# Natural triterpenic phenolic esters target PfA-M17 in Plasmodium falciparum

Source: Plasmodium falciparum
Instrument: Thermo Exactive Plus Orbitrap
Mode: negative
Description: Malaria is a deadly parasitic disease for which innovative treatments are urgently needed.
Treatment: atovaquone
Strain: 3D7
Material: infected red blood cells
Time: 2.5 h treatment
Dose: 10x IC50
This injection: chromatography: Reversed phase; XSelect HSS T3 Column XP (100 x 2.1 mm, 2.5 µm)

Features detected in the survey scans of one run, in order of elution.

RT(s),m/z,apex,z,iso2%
1122,564.438,8.9e5,1,-
1122,251.176,6.4e5,-,-
1122,314.161,6.2e5,-,-
1123,310.202,3.2e6,1,-
1123,456.297,2.8e6,1,-
1123,388.271,2.0e6,1,-
1123,325.213,1.5e6,1,-
1123,566.454,1.2e6,1,-
1123,350.234,1.1e6,-,-
1123,373.263,1.1e6,1,40
1123,292.156,9.3e5,-,-
1123,531.402,7.8e5,-,-
1123,589.480,5.5e5,-,-
1123,459.308,5.2e5,-,-
1123,531.438,3.2e6,1,-
1123,282.148,3.2e6,1,34
1123,334.224,3.0e6,1,-
1123,475.339,1.0e6,-,-
1123,474.355,7.4e5,-,-
1123,434.312,6.8e5,-,-
1123,268.228,5.6e5,-,-
1123,374.255,5.3e5,-,-
1124,253.145,1.0e6,-,-
1124,453.334,8.6e5,1,-
1124,523.375,2.4e6,1,-
1124,470.324,1.8e6,1,-
1124,578.454,1.0e6,1,-
1124,556.396,7.6e5,-,-
1124,279.160,6.9e5,-,-
1124,515.370,6.8e5,-,-
1124,545.454,5.6e5,-,-
1125,357.276,3.0e6,1,-
1125,580.469,2.6e6,1,-
1125,467.313,2.6e6,1,-
1125,469.328,2.5e6,1,20
1125,304.176,2.1e6,1,28
1125,521.360,1.2e6,1,-
1125,541.386,1.1e6,-,-
1125,484.339,9.5e5,1,-
1125,536.371,8.0e5,1,-
1125,303.192,7.3e5,-,-
1125,535.376,5.8e5,-,-
1125,345.188,5.8e5,-,-
1125,550.386,5.3e5,-,-
1125,322.163,5.2e5,-,-
1125,339.302,2.4e6,1,-
1125,346.185,1.2e6,-,-
1125,464.313,1.1e6,-,-
1125,551.370,9.2e5,1,-
1125,290.197,8.4e5,-,-
1125,296.178,7.6e5,-,-
1125,254.212,6.1e5,-,-
1125,306.200,5.7e5,-,-
1125,321.218,5.5e5,-,-
1126,537.355,5.2e6,1,5
1126,346.223,4.9e6,1,-
1126,519.344,3.4e6,1,-
1126,557.381,2.4e6,1,-
1126,498.355,1.6e6,1,-
1126,294.219,9.7e5,-,-
1127,636.496,9.7e5,1,-
1127,593.381,5.2e6,1,5
1127,575.370,2.5e6,1,-
1127,330.229,2.4e6,1,-
1127,297.171,2.1e6,1,-
1127,613.407,1.7e6,1,-
1127,358.204,1.7e6,1,-
1127,579.402,1.2e6,1,-
1127,341.208,1.0e6,-,-
1127,592.396,6.0e5,-,-
1127,599.391,5.7e5,-,-
1128,258.171,4.0e6,1,-
1128,257.187,3.1e6,1,-
1128,554.381,2.3e6,1,-
1128,402.211,1.9e6,1,-
1128,538.386,1.5e6,1,-
1128,505.329,1.2e6,1,-
1128,401.215,9.6e5,-,-
1128,610.406,8.9e5,1,-
1128,314.153,8.0e5,-,-
1128,577.386,7.5e5,-,-
1128,468.344,6.6e5,-,-
1128,594.412,6.2e5,-,-
1128,555.365,6.0e5,-,-
1128,609.412,5.6e5,-,-
1128,301.213,4.6e6,1,-
1128,935.225,3.0e6,1,-
1128,375.278,1.5e6,1,37
1128,427.354,8.3e5,1,-
1128,299.150,6.2e5,-,-
1128,293.164,6.1e5,-,-
1128,568.396,5.9e5,-,-
1129,467.109,3.9e6,2,-
1129,596.428,1.3e6,1,-
1129,366.229,9.8e5,-,-
1129,277.169,6.5e5,-,-
1129,607.397,6.1e5,-,-
1129,271.203,1.1e6,-,-
1129,329.289,9.4e5,-,-
1129,424.343,5.6e5,-,-
1130,370.224,1.8e6,1,-
1130,342.192,9.6e5,-,-
1130,580.433,5.7e5,-,-
1130,373.141,7.4e5,-,-
1130,318.228,6.3e5,-,-
1130,484.376,5.6e5,-,-
1131,471.380,6.4e5,-,-
1131,283.239,5.5e5,-,-
1132,329.208,2.1e6,1,-
1132,510.391,9.1e5,1,-
1132,319.216,9.0e5,-,-
1132,255.172,9.0e5,-,-
1132,452.302,7.2e5,-,-
1133,368.244,2.4e6,1,-
1133,360.293,1.6e6,1,-
1133,383.292,1.1e6,1,-
1133,315.193,1.0e6,-,-
1133,400.307,6.9e5,-,-
1133,481.401,4.2e6,1,-
1133,426.323,1.6e6,1,-
1133,420.276,1.1e6,1,-
1133,438.286,1.0e6,1,-
1133,471.308,8.7e5,-,-
1133,396.276,6.7e5,-,-
1133,382.260,6.3e5,-,-
1133,479.349,5.3e5,-,-
1134,388.271,5.0e6,1,-
1134,298.166,4.7e6,1,-
1134,424.307,4.0e6,1,-
1134,354.265,2.6e6,1,-
1134,422.292,2.3e6,1,-
1134,281.187,1.2e6,-,-
1134,356.281,9.7e5,-,-
1134,428.302,9.3e5,-,-
1134,439.354,8.9e5,1,-
1134,398.291,7.4e5,-,-
1134,427.318,5.4e5,-,-
1134,267.135,5.2e5,-,-
1134,439.318,3.6e6,1,-
1134,408.276,2.6e6,1,-
1134,399.287,2.3e6,1,-
1134,305.173,1.9e6,1,-
1134,527.370,1.7e6,1,-
1134,368.281,1.4e6,1,-
1134,317.209,1.1e6,-,-
1134,394.296,1.1e6,1,-
1134,453.334,7.4e5,-,-
1134,551.443,6.0e5,-,-
1134,451.318,6.0e5,-,-
1134,583.433,5.5e5,-,-
1135,613.407,1.8e6,1,-
1135,482.360,1.5e6,1,-
1135,437.302,1.2e6,1,-
1135,266.213,9.7e5,-,-
1135,619.643,7.4e5,2,-
1135,496.376,7.0e5,-,-
1135,336.195,6.9e5,-,-
1135,340.286,6.6e5,-,-
1135,411.323,6.2e5,-,-
1135,436.307,6.1e5,-,-
1135,633.433,6.0e5,-,-
1135,299.186,5.9e5,-,-
1135,386.291,5.6e5,-,-
1136,543.365,3.3e6,1,-
1136,409.307,2.8e6,1,-
1136,291.185,2.2e6,1,29
1136,440.302,1.5e6,1,-
1136,599.428,1.2e6,1,-
1136,254.213,1.1e6,-,-
1136,557.381,1.0e6,1,-
1136,412.307,8.0e5,-,-
1136,366.265,5.5e5,-,-
1136,617.438,5.5e5,-,-
1136,352.190,3.0e6,1,32
1136,293.187,1.6e6,1,-
1136,601.480,6.7e5,-,-
1137,327.229,5.2e6,1,-
1137,267.208,1.5e6,1,-
1137,282.171,4.4e6,1,-
1137,324.182,8.0e5,-,-
1137,551.407,7.3e5,-,-
1137,601.444,6.7e5,-,-
1137,267.171,6.4e5,-,-
1138,255.208,3.6e6,-,-
1138,384.276,2.6e6,1,48
1138,308.260,3.1e6,1,-
1138,441.333,2.4e6,1,-
1138,297.171,1.6e6,1,-
1138,306.166,7.5e5,-,-
1138,526.459,5.4e5,-,-
1139,338.270,3.9e6,1,-
1139,495.344,3.3e6,1,-
1139,384.239,2.6e6,1,-
1139,264.197,2.6e6,1,-
1139,304.169,2.4e6,-,-
1139,565.386,1.7e6,1,-
1139,346.240,1.1e6,1,-
1139,553.422,1.0e6,1,-
1139,581.490,9.4e5,1,-
1139,553.459,6.6e5,-,-
